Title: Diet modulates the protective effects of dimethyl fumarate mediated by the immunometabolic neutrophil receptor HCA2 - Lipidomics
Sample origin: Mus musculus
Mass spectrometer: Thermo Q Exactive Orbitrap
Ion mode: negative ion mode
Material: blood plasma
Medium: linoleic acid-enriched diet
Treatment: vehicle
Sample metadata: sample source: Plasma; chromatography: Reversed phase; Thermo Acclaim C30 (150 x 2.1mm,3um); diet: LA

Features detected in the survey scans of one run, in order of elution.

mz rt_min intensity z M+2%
616.285 4.18 1.5e5 - -
748.364 4.18 1.4e5 - -
976.290 4.18 1.1e5 - -
476.278 4.18 1.1e5 - -
816.353 4.18 1.0e5 - -
884.341 4.18 8.6e4 - -
684.273 4.18 8.2e4 - -
952.329 4.18 7.5e4 - -
798.341 4.18 4.3e4 - -
830.285 4.18 4.3e4 - -
574.313 4.18 3.9e4 - -
825.110 4.21 4.6e5 1 29
797.115 4.21 7.6e4 1 -
1044.279 4.21 7.2e4 - -
815.082 4.21 5.8e4 1 55
601.437 4.21 5.3e4 1 -
1159.661 4.21 4.4e4 - -
898.273 4.21 4.3e4 - -
1156.292 4.21 4.3e4 - -
1088.303 4.21 4.0e4 - -
620.396 4.23 1.3e5 1 -
441.204 4.23 1.1e5 - -
1205.670 4.23 1.0e5 1 -
560.374 4.23 8.8e4 1 -
1013.606 4.23 7.7e4 1 -
842.101 4.23 6.3e4 1 -
661.459 4.23 4.5e4 - -
1059.613 4.23 4.4e4 - -
421.334 4.23 4.3e4 - -
655.163 4.26 9.3e4 - -
752.101 4.26 4.3e4 1 -
657.161 4.26 3.9e4 - -
583.259 4.29 7.3e5 1 7
396.220 4.29 3.6e5 1 -
605.241 4.29 2.1e5 1 6
627.223 4.29 1.2e5 1 -
1286.690 4.29 5.7e4 1 -
492.348 4.29 5.5e4 1 -
673.230 4.29 4.5e4 - -
859.542 4.33 1.3e5 1 19
649.206 4.33 7.4e4 1 -
697.482 4.33 7.2e4 1 -
637.460 4.33 5.0e4 - -
552.370 4.33 4.6e4 - -
522.324 4.35 1.2e5 1 -
1312.707 4.35 7.3e4 1 29
329.250 4.35 6.6e4 - -
997.612 4.35 5.0e4 1 -
724.487 4.37 6.4e5 1 12
535.351 4.37 1.8e5 1 7
507.350 4.37 1.8e5 - -
491.325 4.37 1.7e5 1 8
792.475 4.37 7.8e4 1 12
854.332 4.37 6.5e4 1 -
1203.654 4.37 4.7e4 1 -
690.362 4.37 3.9e4 1 -
464.317 4.41 9.5e5 1 -
494.364 4.41 6.3e5 1 4
481.301 4.41 5.4e5 1 5
554.385 4.41 4.9e5 1 6
463.291 4.41 4.2e5 1 -
650.369 4.41 2.1e5 1 7
981.135 4.41 1.5e5 1 36
718.357 4.41 1.2e5 1 -
646.413 4.41 1.1e5 1 8
586.391 4.41 1.0e5 1 -
786.345 4.41 7.8e4 1 -
810.527 4.41 7.1e4 1 -
998.126 4.41 7.0e4 1 29
532.304 4.41 6.2e4 1 -
485.071 4.41 6.0e4 - -
622.374 4.41 5.3e4 1 -
922.321 4.41 5.1e4 1 -
971.107 4.41 4.7e4 1 68
990.307 4.41 4.3e4 - -
297.281 4.44 1.6e5 1 -
781.193 4.44 1.1e5 1 36
754.157 4.44 9.8e4 1 42
727.138 4.44 9.6e4 1 62
313.080 4.44 9.2e4 - -
737.167 4.44 7.1e4 1 37
297.048 4.44 6.4e4 - -
580.402 4.44 5.8e4 1 -
520.380 4.44 5.5e4 1 -
325.276 4.44 4.8e4 1 -
490.333 4.44 4.6e4 - -
397.334 4.44 4.4e4 1 -
367.287 4.47 1.9e5 1 -
523.345 4.47 1.6e5 1 -
281.286 4.47 6.7e4 1 -
494.328 4.47 6.2e4 1 -
681.488 4.47 5.5e4 - -
349.274 4.47 4.7e4 - -
466.333 4.50 3.2e5 1 5
722.467 4.50 1.4e5 1 -
299.260 4.50 5.0e4 1 -
662.444 4.50 4.8e4 1 -
444.318 4.50 4.8e4 1 -
1283.649 4.53 1.7e5 1 29
776.519 4.53 1.1e5 1 -
1348.730 4.53 5.0e4 1 -
648.474 4.58 8.1e5 1 9
501.317 4.58 6.8e5 1 6
694.479 4.58 3.4e5 1 8
684.451 4.58 1.3e5 1 37
452.281 4.58 8.8e4 1 -
423.350 4.58 8.4e4 - -
1478.794 4.58 7.9e4 1 35
738.506 4.58 7.6e4 1 -
670.450 4.58 7.2e4 1 -
762.467 4.58 6.2e4 1 -
569.305 4.58 4.1e4 1 -
423.329 4.61 1.5e5 1 -
679.471 4.61 7.2e4 - -
619.449 4.61 6.0e4 1 -
1332.735 4.63 2.7e5 1 28
1267.654 4.63 8.4e4 1 27
1400.723 4.63 4.0e4 - -
435.350 4.66 8.5e4 1 -
485.340 4.66 5.2e4 - -
1205.673 4.66 4.9e4 1 -
703.510 4.66 4.3e4 1 -
463.291 4.69 3.3e5 1 6
1165.691 4.69 1.2e5 1 32
478.296 4.69 9.6e4 1 -
696.464 4.69 7.8e4 1 -
632.927 4.69 5.3e4 - -
531.279 4.69 3.9e4 - -
413.365 4.71 4.8e5 1 -
632.478 4.71 2.0e5 1 -
678.484 4.71 1.8e5 1 -
588.900 4.71 1.6e5 1 -
655.425 4.71 1.4e5 1 -
323.222 4.71 1.1e5 - -
340.212 4.71 9.0e4 - -
255.234 4.71 7.8e4 - -
931.599 4.71 7.6e4 1 -
656.889 4.71 7.3e4 - -
602.916 4.71 6.6e4 - -
533.458 4.71 6.0e4 - -
564.938 4.71 5.8e4 - -
967.576 4.71 5.5e4 1 30
475.330 4.71 5.0e4 - -
802.534 4.71 4.9e4 1 -
459.198 4.71 4.6e4 - -
668.454 4.71 4.6e4 - -
994.597 4.71 4.4e4 1 -
718.449 4.71 4.4e4 1 -
578.872 4.71 3.9e4 - -
481.353 4.71 3.9e4 - -
1249.696 4.76 2.8e5 1 23
355.160 4.76 2.7e5 - -
361.165 4.76 2.2e5 1 -
293.177 4.76 2.0e5 1 -
520.912 4.76 1.7e5 1 -
477.307 4.76 1.2e5 1 19
1203.692 4.76 1.1e5 1 -
547.960 4.76 8.9e4 1 -
871.578 4.76 8.8e4 1 -
1317.683 4.76 7.1e4 1 26
692.435 4.76 7.0e4 1 -
534.928 4.76 6.7e4 - -
615.947 4.76 6.1e4 1 -
452.925 4.76 5.9e4 - -
683.935 4.76 5.5e4 - -
751.923 4.76 4.9e4 - -
496.951 4.76 4.4e4 - -
665.359 4.76 4.1e4 1 -
457.085 4.76 3.8e4 - -
281.249 4.78 2.0e5 1 -
1213.656 4.78 1.3e5 1 33
441.089 4.78 1.3e5 1 -
515.331 4.78 9.1e4 1 -
1330.717 4.78 8.8e4 1 -
459.328 4.78 7.3e4 1 -
411.208 4.78 5.2e4 - -
473.365 4.78 4.9e4 - -
1265.635 4.81 1.9e5 1 -
349.237 4.81 1.7e5 1 -
776.478 4.81 1.3e5 1 -
378.155 4.81 9.9e4 1 -
366.227 4.81 9.5e4 - -
585.489 4.81 8.3e4 - -
947.594 4.81 8.2e4 1 -
936.334 4.81 7.3e4 1 -
1004.322 4.81 5.8e4 - -
721.464 4.81 5.1e4 - -
789.452 4.81 4.2e4 - -
469.332 4.81 4.2e4 - -
440.081 4.81 4.1e4 - -
1333.622 4.81 3.9e4 - -
993.418 4.81 3.9e4 - -
603.453 4.85 8.9e5 1 8
663.474 4.85 8.6e5 1 8
622.411 4.85 3.5e5 1 7
562.389 4.85 3.4e5 1 -
664.384 4.85 1.6e5 1 -
731.462 4.85 1.5e5 1 -
732.371 4.85 1.1e5 1 -
800.359 4.85 9.6e4 1 -
